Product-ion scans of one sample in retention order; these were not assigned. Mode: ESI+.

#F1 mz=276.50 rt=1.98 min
74.13 (500), 116.75 (414), 129.03 (468), 134.73 (776), 134.75 (680), 134.85 (128), 151.94 (457), 152.71 (999), 156.99 (319), 168.43 (563), 188.67 (574), 191.63 (404), 194.60 (404), 198.61 (404), 200.61 (510), 212.58 (404), 216.70 (468), 219.11 (159), 234.57 (531), 235.57 (414), 246.52 (542), 247.12 (500)

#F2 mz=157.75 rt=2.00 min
80.93 (121), 88.81 (526), 97.80 (868), 103.88 (279), 107.29 (295), 114.00 (105), 115.78 (484), 117.97 (200), 120.73 (258), 124.77 (794), 125.02 (47), 125.27 (242), 133.77 (773), 134.17 (168), 134.27 (405), 134.73 (999), 134.77 (305), 135.72 (263), 135.76 (237), 138.73 (326), 142.76 (421), 152.71 (658)

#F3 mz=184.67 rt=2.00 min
64.99 (460), 74.65 (423), 88.81 (547), 97.80 (335), 98.02 (408), 99.79 (358), 106.79 (438), 115.78 (693), 115.87 (109), 116.75 (627), 116.78 (408), 124.78 (999), 133.77 (496), 134.76 (408), 140.73 (438), 142.76 (729), 143.76 (481), 144.92 (153), 154.71 (328), 154.82 (73), 156.73 (365)

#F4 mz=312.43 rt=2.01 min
132.46 (504), 148.82 (457), 168.65 (381), 192.63 (561), 203.23 (400), 221.57 (552), 223.58 (485), 230.06 (447), 233.53 (381), 238.92 (419), 242.55 (619), 258.49 (695), 260.39 (438), 276.46 (676), 278.49 (400), 290.93 (447), 291.46 (447), 294.45 (999), 295.44 (457), 296.44 (390), 306.38 (419), 312.42 (466)

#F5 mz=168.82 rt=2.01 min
46.34 (475), 51.18 (252), 90.80 (369), 103.84 (446), 105.39 (437), 106.80 (553), 106.85 (136), 110.83 (475), 116.74 (999), 124.78 (408), 130.73 (466), 133.76 (640), 134.73 (747), 152.71 (534)

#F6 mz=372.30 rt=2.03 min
48.83 (379), 57.10 (231), 162.68 (462), 170.69 (370), 180.65 (527), 181.66 (278), 218.67 (324), 220.04 (462), 236.52 (314), 285.42 (398), 304.44 (287), 320.62 (407), 322.39 (481), 336.33 (314), 336.33 (342), 337.33 (407), 354.32 (999), 354.65 (472), 355.33 (435), 355.43 (444), 357.32 (240), 372.30 (370)

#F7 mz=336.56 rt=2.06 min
56.91 (451), 100.65 (408), 134.80 (440), 202.58 (398), 215.55 (537), 218.52 (398), 220.75 (301), 223.77 (473), 228.11 (516), 234.58 (462), 242.52 (365), 251.00 (430), 252.50 (505), 258.53 (430), 261.51 (516), 269.49 (999), 275.48 (387), 294.44 (462), 298.27 (376), 299.43 (387), 310.41 (569), 313.37 (408)

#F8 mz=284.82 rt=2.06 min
152.71 (766), 173.34 (644), 194.63 (311), 205.61 (621), 215.54 (477), 216.58 (477), 218.54 (544), 218.58 (455), 226.62 (533), 229.10 (233), 234.58 (366), 242.51 (588), 244.54 (366), 260.50 (999), 261.49 (400), 264.50 (378), 269.49 (666)

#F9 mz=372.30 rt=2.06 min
111.80 (333), 166.72 (129), 180.65 (265), 208.78 (251), 214.66 (54), 233.08 (272), 252.45 (320), 272.55 (428), 285.37 (109), 288.42 (292), 290.41 (217), 290.53 (177), 294.45 (190), 319.34 (217), 336.33 (279), 337.34 (251), 339.34 (258), 352.30 (251), 354.32 (999), 355.32 (571), 356.32 (306), 372.30 (238)

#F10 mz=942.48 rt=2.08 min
92.33 (234), 349.09 (362), 548.15 (64), 586.84 (395), 657.51 (40), 663.72 (282), 673.10 (282), 736.56 (218), 755.03 (282), 942.36 (266), 942.50 (999)

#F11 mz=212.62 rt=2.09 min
51.34 (309), 71.26 (327), 106.79 (297), 120.76 (327), 120.78 (291), 124.78 (719), 124.83 (59), 127.74 (321), 128.24 (315), 132.85 (244), 133.77 (321), 142.76 (999), 143.76 (351), 151.75 (297), 152.88 (125), 156.73 (309), 163.81 (297), 166.85 (65), 176.61 (297), 192.13 (274), 206.54 (297), 212.57 (410)

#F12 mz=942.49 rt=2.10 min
85.60 (124), 97.81 (39), 107.80 (271), 769.51 (279), 772.06 (341), 795.88 (302), 869.87 (426), 942.49 (999), 942.55 (232)

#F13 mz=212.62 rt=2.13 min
56.20 (250), 88.81 (307), 97.81 (312), 106.53 (255), 106.79 (245), 115.78 (281), 124.77 (656), 125.77 (447), 133.77 (999), 133.87 (78), 134.72 (245), 134.92 (83), 135.85 (302), 136.73 (250), 138.94 (130), 142.76 (520), 143.75 (291), 152.71 (276), 154.96 (94), 164.70 (286), 174.80 (83), 198.58 (229)

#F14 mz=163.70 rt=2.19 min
97.80 (533), 99.37 (330), 107.10 (87), 107.79 (427), 114.87 (475), 115.74 (437), 115.79 (407), 115.81 (437), 126.77 (301), 127.74 (446), 131.74 (572), 133.77 (951), 134.73 (281), 134.77 (543), 134.88 (97), 142.76 (999), 143.25 (427), 152.71 (475), 163.70 (378)

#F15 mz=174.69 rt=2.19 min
81.88 (142), 102.09 (142), 106.82 (153), 111.70 (170), 112.93 (177), 122.75 (298), 124.77 (187), 128.73 (166), 128.85 (121), 133.76 (215), 138.73 (999), 144.25 (156), 150.13 (135), 150.72 (166), 151.93 (177), 152.72 (215), 154.71 (208), 156.71 (572), 157.71 (274), 158.72 (180), 172.69 (149), 174.69 (794)

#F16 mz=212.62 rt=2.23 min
54.73 (310), 89.81 (287), 90.80 (281), 97.81 (293), 115.78 (293), 127.74 (276), 133.76 (999), 136.72 (247), 142.76 (563), 143.25 (287), 156.72 (356), 164.70 (327), 168.41 (270), 170.69 (252), 176.71 (235), 191.65 (270), 201.84 (178)

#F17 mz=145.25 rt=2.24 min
83.99 (285), 88.81 (273), 97.80 (366), 97.83 (430), 106.79 (337), 108.68 (215), 108.86 (168), 111.78 (238), 115.78 (250), 116.79 (378), 120.77 (372), 126.77 (261), 133.76 (999), 133.87 (87), 134.73 (784), 134.76 (314), 135.28 (151), 140.79 (151), 142.75 (650)

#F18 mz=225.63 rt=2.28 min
46.37 (314), 89.11 (274), 98.80 (306), 101.79 (411), 134.73 (306), 140.74 (306), 148.71 (306), 152.71 (362), 153.70 (379), 156.72 (999), 157.72 (370), 158.73 (362), 178.77 (314), 184.68 (314), 185.67 (370), 196.61 (354), 200.63 (306), 212.88 (40)

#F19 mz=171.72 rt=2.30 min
79.62 (268), 106.79 (329), 115.79 (214), 116.75 (349), 118.74 (295), 131.74 (268), 131.91 (34), 133.77 (690), 134.73 (556), 135.73 (221), 136.72 (214), 138.73 (241), 143.38 (154), 143.98 (60), 148.71 (208), 152.71 (999), 156.71 (255)

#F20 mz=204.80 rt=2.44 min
72.83 (510), 104.79 (656), 120.76 (489), 122.77 (479), 124.77 (593), 138.24 (614), 138.74 (489), 143.72 (583), 156.72 (999), 164.71 (448), 168.74 (448), 174.70 (552), 178.65 (479), 183.66 (468), 186.67 (448), 194.60 (489)

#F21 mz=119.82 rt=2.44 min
113.52 (999)

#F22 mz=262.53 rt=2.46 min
49.85 (480), 80.30 (480), 114.84 (333), 124.78 (431), 133.77 (480), 169.79 (509), 191.62 (509), 193.64 (411), 194.60 (421), 195.13 (431), 198.61 (431), 216.61 (460), 226.56 (832), 228.56 (450), 232.56 (500), 236.56 (695), 244.54 (999), 245.56 (421), 260.72 (333), 262.53 (431)

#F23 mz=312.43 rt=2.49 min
86.20 (509), 88.27 (460), 141.85 (392), 159.12 (284), 184.60 (431), 198.16 (372), 200.75 (411), 202.77 (431), 207.56 (470), 208.64 (440), 217.53 (440), 226.18 (304), 250.51 (411), 250.73 (411), 255.47 (421), 257.47 (500), 258.48 (921), 276.47 (460), 278.46 (715), 294.45 (999), 301.42 (568), 309.41 (440)

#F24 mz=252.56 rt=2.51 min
48.50 (189), 54.86 (193), 107.86 (235), 143.13 (104), 149.91 (147), 172.69 (235), 173.71 (197), 177.61 (224), 180.63 (158), 183.14 (170), 198.61 (301), 199.20 (104), 199.60 (170), 200.60 (224), 212.59 (181), 213.61 (177), 216.59 (301), 234.57 (999), 235.57 (309), 236.55 (181), 236.89 (50), 252.55 (386)

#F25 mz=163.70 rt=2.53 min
98.80 (540), 102.90 (622), 104.03 (143), 106.79 (999), 108.67 (184), 115.78 (479), 115.88 (377), 117.75 (285), 120.74 (143), 124.77 (959), 132.73 (469), 133.76 (642), 134.73 (285), 148.71 (102), 163.74 (92)

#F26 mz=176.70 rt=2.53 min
57.94 (131), 62.65 (263), 98.00 (235), 102.97 (183), 106.91 (291), 107.52 (206), 116.79 (333), 122.76 (277), 138.73 (366), 139.74 (239), 140.74 (314), 144.73 (324), 144.96 (174), 154.93 (192), 156.71 (492), 156.73 (225), 157.71 (216), 158.72 (206), 163.70 (277), 170.84 (160), 174.69 (999), 176.70 (263)

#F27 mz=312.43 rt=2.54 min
77.91 (343), 118.15 (380), 136.79 (485), 156.29 (438), 164.65 (371), 195.09 (523), 214.75 (333), 234.57 (409), 242.53 (495), 242.57 (295), 244.33 (314), 258.48 (695), 259.48 (305), 274.45 (400), 276.47 (761), 277.47 (476), 286.45 (361), 294.45 (999), 295.68 (400), 296.43 (352), 302.70 (285), 312.43 (400)

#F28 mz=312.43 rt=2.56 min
128.90 (203), 130.79 (232), 158.67 (238), 160.77 (343), 161.07 (35), 234.59 (221), 237.62 (308), 255.80 (308), 258.48 (261), 265.48 (180), 276.46 (325), 278.46 (221), 278.49 (215), 279.46 (197), 281.96 (221), 290.45 (215), 290.91 (267), 294.45 (999), 296.44 (273), 297.27 (145), 312.42 (180), 312.44 (157)

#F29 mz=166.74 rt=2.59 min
93.62 (51), 100.79 (377), 105.80 (306), 106.79 (601), 115.78 (621), 116.75 (367), 121.87 (520), 125.79 (275), 131.81 (581), 133.77 (999), 135.26 (510), 136.00 (612), 142.76 (459), 143.26 (459), 144.75 (672), 146.74 (693), 156.73 (306)

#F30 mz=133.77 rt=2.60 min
82.16 (204), 107.29 (387), 116.75 (299), 124.77 (700), 126.27 (423), 133.77 (999)

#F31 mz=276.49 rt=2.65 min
83.91 (381), 120.89 (288), 134.73 (302), 136.68 (302), 162.67 (273), 165.80 (201), 166.81 (288), 180.66 (575), 194.61 (316), 199.61 (302), 201.60 (251), 203.08 (345), 216.60 (597), 230.57 (481), 230.77 (129), 234.57 (999), 240.53 (309), 253.56 (309), 256.51 (345), 266.53 (251), 268.44 (273), 270.48 (288)

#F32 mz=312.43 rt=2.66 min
109.90 (360), 134.84 (450), 157.73 (519), 176.63 (410), 186.11 (420), 221.58 (430), 224.55 (439), 227.52 (509), 230.68 (490), 235.29 (589), 254.48 (410), 254.76 (410), 258.48 (999), 258.52 (639), 260.48 (559), 260.52 (439), 276.46 (460), 286.45 (529), 291.43 (410), 294.45 (799), 312.42 (399)

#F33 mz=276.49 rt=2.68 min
73.95 (354), 98.67 (500), 116.75 (510), 134.72 (853), 152.71 (812), 155.78 (333), 160.81 (219), 162.68 (447), 181.62 (302), 193.58 (447), 198.61 (302), 199.61 (489), 200.65 (406), 215.76 (458), 216.59 (375), 226.05 (375), 230.66 (323), 233.71 (624), 234.58 (999), 239.56 (479)

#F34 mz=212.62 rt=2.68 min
82.35 (293), 86.41 (459), 106.79 (766), 115.78 (979), 116.75 (433), 116.78 (340), 133.69 (373), 133.76 (999), 133.85 (113), 136.76 (306), 142.76 (406), 143.26 (686), 145.72 (366), 146.22 (320), 156.72 (653), 173.19 (340), 209.29 (293), 212.58 (453)

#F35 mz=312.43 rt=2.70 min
92.92 (390), 104.87 (418), 110.77 (427), 155.85 (490), 173.19 (400), 180.05 (454), 185.66 (445), 195.71 (509), 214.77 (472), 233.53 (454), 236.11 (518), 239.55 (581), 240.52 (427), 245.51 (500), 249.54 (500), 262.49 (445), 271.49 (409), 276.46 (999), 281.98 (400), 283.70 (400), 288.92 (500), 295.44 (445)

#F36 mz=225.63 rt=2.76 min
78.32 (312), 109.37 (384), 114.12 (344), 114.85 (408), 116.78 (312), 120.76 (296), 120.87 (288), 120.91 (312), 121.55 (447), 122.78 (360), 126.76 (368), 128.90 (328), 138.74 (999), 140.80 (304), 150.59 (360), 150.70 (384), 156.70 (312), 156.72 (759), 157.73 (272), 158.74 (376), 193.77 (328), 197.68 (328)

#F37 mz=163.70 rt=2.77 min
79.98 (430), 97.80 (999), 106.79 (422), 107.79 (315), 109.88 (246), 111.89 (338), 114.30 (446), 115.79 (860), 116.29 (346), 116.74 (300), 118.74 (361), 119.07 (115), 133.76 (346), 136.72 (230), 137.74 (284), 142.76 (376), 148.84 (100), 152.71 (315)

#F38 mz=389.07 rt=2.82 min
109.90 (605), 115.89 (666), 142.89 (494), 148.78 (737), 225.80 (626), 226.75 (575), 234.62 (545), 242.17 (494), 246.70 (565), 253.10 (626), 267.71 (504), 285.40 (494), 298.45 (535), 304.15 (999), 306.89 (515), 307.68 (535), 311.39 (686), 330.32 (575), 332.34 (525), 347.34 (596), 350.30 (494), 354.38 (515)

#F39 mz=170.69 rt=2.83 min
97.83 (271), 106.91 (300), 108.82 (243), 111.78 (178), 116.74 (563), 116.77 (328), 118.74 (314), 124.78 (471), 129.81 (378), 132.79 (385), 133.77 (999), 134.16 (157), 134.73 (899), 136.72 (292), 139.67 (442), 148.74 (285), 152.71 (335), 153.52 (200)

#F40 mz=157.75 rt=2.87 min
88.81 (488), 89.31 (370), 90.29 (393), 95.86 (205), 97.80 (739), 102.89 (409), 106.78 (503), 106.80 (401), 106.93 (94), 107.79 (488), 120.03 (401), 120.75 (739), 124.77 (945), 124.80 (362), 126.84 (291), 133.76 (378), 134.26 (433), 134.73 (598), 134.76 (739), 142.76 (999)

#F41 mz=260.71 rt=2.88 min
50.01 (377), 59.07 (228), 64.89 (316), 75.98 (237), 91.05 (403), 120.79 (403), 133.22 (412), 152.81 (465), 158.68 (658), 164.70 (386), 166.77 (412), 181.63 (368), 196.61 (403), 198.61 (403), 200.61 (386), 209.60 (394), 216.60 (526), 233.59 (430), 234.57 (999), 242.56 (368), 249.54 (473), 252.56 (728)

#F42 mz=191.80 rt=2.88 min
86.52 (326), 106.90 (999), 108.90 (610), 116.71 (505), 116.75 (505), 124.76 (463), 126.83 (326), 131.87 (305), 133.85 (400), 134.73 (579), 136.73 (452), 142.75 (620), 148.84 (210), 150.87 (221), 152.70 (946), 156.74 (347), 170.69 (347), 177.75 (505), 180.79 (379)

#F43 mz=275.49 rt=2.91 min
125.86 (365), 150.05 (349), 152.71 (412), 166.83 (357), 173.71 (396), 182.64 (420), 198.64 (365), 199.60 (373), 204.60 (516), 216.60 (848), 225.55 (389), 231.15 (396), 234.44 (460), 234.57 (943), 235.40 (428), 236.55 (444), 238.58 (365), 250.54 (500), 252.56 (555), 257.57 (539), 263.01 (428), 273.84 (999)

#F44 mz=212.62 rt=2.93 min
60.69 (329), 88.81 (727), 90.76 (601), 97.80 (363), 106.79 (440), 108.15 (238), 115.78 (461), 124.78 (999), 132.10 (112), 133.77 (342), 134.73 (419), 135.98 (84), 138.74 (280), 142.76 (398), 145.72 (377), 154.69 (350), 159.84 (168), 168.71 (335), 176.70 (356), 177.70 (342), 194.13 (370)

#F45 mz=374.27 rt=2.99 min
78.60 (521), 99.12 (595), 104.87 (489), 153.78 (553), 165.82 (584), 169.95 (627), 189.76 (574), 198.86 (531), 217.52 (500), 218.76 (563), 256.50 (521), 294.72 (648), 299.64 (627), 314.69 (765), 320.35 (712), 336.11 (542), 348.31 (500), 351.35 (500), 353.83 (744), 355.31 (999), 356.34 (521), 358.09 (500)

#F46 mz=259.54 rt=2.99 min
103.61 (521), 104.90 (423), 115.90 (358), 117.86 (228), 120.81 (347), 129.85 (369), 142.76 (510), 158.29 (456), 174.70 (358), 182.54 (423), 183.14 (141), 198.61 (423), 206.60 (402), 216.49 (500), 216.58 (500), 216.60 (369), 218.58 (423), 220.09 (347), 223.60 (467), 228.63 (412), 234.57 (814), 236.57 (999)

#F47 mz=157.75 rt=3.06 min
66.54 (63), 87.10 (662), 94.79 (473), 97.80 (610), 106.79 (147), 106.83 (379), 112.85 (463), 115.78 (515), 116.28 (431), 116.75 (526), 133.76 (979), 134.73 (999), 138.73 (347), 142.76 (189), 143.25 (568), 144.74 (537)

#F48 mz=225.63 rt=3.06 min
58.25 (541), 70.84 (395), 74.69 (406), 104.79 (375), 104.86 (375), 104.91 (406), 107.87 (416), 114.85 (354), 120.76 (718), 124.77 (364), 134.72 (510), 138.74 (416), 140.75 (427), 151.81 (354), 164.76 (500), 174.71 (999), 178.78 (416), 180.66 (458), 184.67 (749), 186.67 (385), 191.63 (500), 205.57 (552)

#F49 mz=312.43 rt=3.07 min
63.67 (449), 104.87 (428), 128.43 (479), 128.90 (459), 156.83 (438), 170.76 (520), 179.30 (500), 182.83 (438), 204.77 (581), 227.07 (612), 232.53 (581), 258.48 (999), 260.50 (438), 269.49 (652), 270.15 (540), 270.48 (469), 271.98 (438), 276.46 (621), 277.47 (459), 290.44 (438), 294.44 (652), 301.92 (510)

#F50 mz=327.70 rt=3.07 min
115.89 (305), 128.90 (999), 157.81 (342), 166.81 (398), 188.83 (351), 193.63 (444), 195.68 (379), 218.55 (314), 232.58 (666), 235.57 (287), 237.55 (453), 242.76 (342), 250.74 (416), 266.64 (379), 269.20 (361), 269.48 (472), 270.42 (389), 278.46 (342), 286.46 (351), 294.45 (370), 306.43 (453), 308.43 (462)

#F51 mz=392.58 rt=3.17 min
97.90 (280), 101.79 (318), 118.67 (350), 119.89 (999), 120.89 (267), 140.84 (267), 169.83 (318), 203.70 (344), 231.76 (274), 241.28 (331), 241.80 (331), 243.75 (261), 257.12 (274), 260.21 (426), 296.28 (325), 305.85 (280), 311.39 (286), 314.56 (299), 316.87 (261), 324.54 (375), 371.35 (255), 390.58 (267)

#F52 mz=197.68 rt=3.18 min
49.96 (357), 58.34 (357), 78.99 (299), 100.79 (343), 116.75 (416), 120.76 (999), 121.20 (336), 121.64 (401), 122.75 (365), 131.88 (394), 138.73 (357), 144.85 (277), 145.72 (401), 157.72 (357), 158.71 (438), 174.70 (737), 174.81 (314), 175.69 (343), 176.70 (583), 180.66 (386), 183.80 (343), 194.68 (379)

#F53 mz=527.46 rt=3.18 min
102.37 (532), 105.69 (295), 128.90 (393), 129.85 (352), 170.81 (369), 198.86 (344), 202.40 (418), 215.76 (352), 225.79 (360), 228.79 (426), 229.71 (328), 237.72 (369), 248.25 (303), 249.67 (492), 255.72 (320), 285.73 (295), 301.65 (999), 302.65 (311), 386.55 (303), 392.51 (311), 408.80 (311), 434.06 (328)

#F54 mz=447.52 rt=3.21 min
150.84 (469), 196.59 (479), 202.78 (866), 207.81 (724), 222.80 (479), 239.75 (571), 242.73 (489), 249.13 (398), 261.64 (387), 298.63 (418), 307.71 (999), 308.35 (479), 330.32 (428), 331.89 (571), 348.30 (387), 348.83 (479), 380.24 (449), 385.90 (398), 390.72 (642), 411.15 (428), 425.52 (408), 430.63 (418)

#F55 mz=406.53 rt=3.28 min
97.90 (456), 109.89 (412), 119.88 (500), 128.89 (412), 152.82 (423), 187.77 (423), 194.77 (564), 206.09 (619), 249.80 (423), 252.14 (586), 272.63 (478), 278.66 (445), 301.67 (445), 306.68 (456), 320.71 (423), 331.36 (467), 348.62 (706), 356.33 (467), 358.27 (412), 359.29 (532), 376.65 (412), 406.53 (999)

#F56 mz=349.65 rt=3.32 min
101.89 (582), 104.80 (483), 129.85 (571), 154.83 (999), 158.81 (527), 158.85 (692), 204.81 (483), 213.82 (527), 221.22 (483), 226.76 (483), 230.76 (505), 257.72 (483), 260.45 (516), 261.48 (637), 262.53 (483), 267.72 (582), 290.03 (560), 294.93 (505), 302.40 (648), 308.38 (626), 311.37 (538), 319.58 (538)

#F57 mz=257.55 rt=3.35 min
59.66 (408), 90.91 (526), 106.79 (623), 117.88 (526), 133.77 (580), 134.26 (569), 140.69 (451), 171.76 (526), 172.18 (516), 172.86 (666), 182.64 (516), 182.77 (612), 194.60 (376), 198.60 (516), 216.58 (387), 218.58 (376), 219.59 (730), 223.05 (225), 234.56 (859), 236.57 (999), 252.54 (408), 257.77 (451)

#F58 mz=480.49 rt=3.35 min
113.88 (290), 139.82 (225), 170.69 (225), 197.78 (230), 208.15 (219), 216.78 (278), 272.46 (266), 288.92 (296), 295.15 (331), 322.37 (296), 324.35 (236), 336.61 (230), 347.30 (307), 363.33 (301), 376.43 (236), 394.11 (290), 400.20 (301), 427.51 (301), 446.15 (307), 467.45 (225), 478.53 (260), 480.49 (999)

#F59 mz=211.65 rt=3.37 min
88.81 (275), 107.29 (417), 115.78 (999), 116.74 (503), 120.76 (346), 122.75 (330), 124.78 (850), 125.27 (275), 128.75 (385), 133.76 (393), 135.03 (134), 135.07 (118), 140.73 (456), 148.72 (456), 148.83 (503), 152.92 (157), 154.71 (865), 160.72 (283), 170.65 (275), 173.22 (228), 174.70 (322)

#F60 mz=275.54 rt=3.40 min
54.16 (323), 57.74 (345), 62.90 (376), 86.35 (353), 134.72 (398), 156.81 (278), 158.67 (616), 160.65 (323), 160.82 (315), 162.68 (315), 174.70 (315), 185.63 (323), 189.78 (345), 198.61 (871), 199.61 (345), 211.50 (368), 216.59 (999), 218.59 (315), 223.25 (300), 234.57 (315), 236.57 (345), 245.04 (270)

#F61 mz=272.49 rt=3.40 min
62.32 (924), 127.29 (773), 136.87 (754), 178.63 (848), 182.75 (886), 189.30 (811), 195.69 (848), 202.69 (811), 210.59 (848), 215.73 (867), 220.25 (943), 231.59 (980), 236.70 (999), 242.61 (830), 243.02 (735), 244.55 (848), 250.54 (924), 255.86 (754), 262.51 (886), 264.49 (754), 272.73 (943), 272.76 (867)

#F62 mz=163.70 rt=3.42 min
88.81 (319), 97.80 (319), 104.90 (347), 116.28 (380), 116.74 (299), 121.82 (326), 124.77 (299), 133.76 (999), 134.72 (285), 135.26 (109), 136.73 (347), 138.05 (75), 142.76 (666), 143.76 (353), 144.82 (156), 146.74 (245), 154.70 (279), 156.72 (163), 163.69 (333)

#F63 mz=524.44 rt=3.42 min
184.80 (194), 185.82 (208), 194.76 (271), 212.32 (190), 224.79 (240), 232.65 (199), 292.71 (212), 294.65 (185), 298.69 (194), 304.55 (235), 319.55 (208), 331.35 (221), 398.56 (217), 400.50 (194), 410.99 (235), 427.47 (203), 444.45 (249), 451.04 (208), 453.03 (199), 495.48 (226), 521.64 (226), 524.45 (999)

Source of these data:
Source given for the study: Bryozoans and Tunicates
Instrument: maXis
Preparation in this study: Extracted with ethyl acetate and methanol; UPLC-MS/MS on a Bruker maXis qTOF.
Study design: Benthic interaction samples (mostly bryozoans and tunicates) were collected from ARMS plates in Moorea.
Method: UPLC-MS/MS qTOF maXis
Setting: ARMS plates, Moorea, Pacific Ocean
Extract: ethyl acetate and methanol
Dataset: Moorea Interactions 2014 UPLC-MS/MS qTOF Maxis
Accession: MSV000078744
